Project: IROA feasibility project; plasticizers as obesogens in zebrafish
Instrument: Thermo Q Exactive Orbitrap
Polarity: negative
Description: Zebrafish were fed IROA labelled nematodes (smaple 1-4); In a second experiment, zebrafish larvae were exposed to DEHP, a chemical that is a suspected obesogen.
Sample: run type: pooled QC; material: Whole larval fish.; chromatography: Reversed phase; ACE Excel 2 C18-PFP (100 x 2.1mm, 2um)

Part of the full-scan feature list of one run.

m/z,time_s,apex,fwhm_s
371.064,573,6.5e4,2
288.619,573,3.8e5,2
121.030,574,1.3e5,4
245.139,574,7.1e4,3
229.017,574,2.0e5,2
283.119,575,1.9e5,2
248.960,575,1.0e5,24
215.039,575,7.2e4,4
199.097,575,2.7e5,3
317.124,575,2.0e5,2
163.040,576,2.5e5,3
198.114,576,1.0e5,2
525.272,577,2.2e5,2
262.620,577,1.3e5,2
526.248,577,6.8e4,3
185.118,577,6.4e4,2
226.018,577,9.9e4,2
403.163,577,3.4e5,3
92.025,577,6.2e4,3
185.082,578,2.2e5,3
311.112,578,7.1e4,2
171.103,578,3.3e5,3
223.007,578,1.9e5,2
539.249,578,9.1e4,2
88.988,578,1.5e5,17
194.046,579,1.6e5,2
273.134,579,6.6e4,3
271.155,579,1.0e5,3
327.651,580,7.5e4,2
473.145,580,6.5e4,2
245.540,580,1.5e5,1
71.049,581,1.3e5,1
293.048,581,7.6e4,2
291.145,581,1.1e5,3
97.065,581,1.5e5,2
343.117,581,1.2e5,3
95.049,581,6.7e4,2
303.099,581,4.6e5,4
581.257,581,1.9e5,3
575.237,581,1.5e5,3
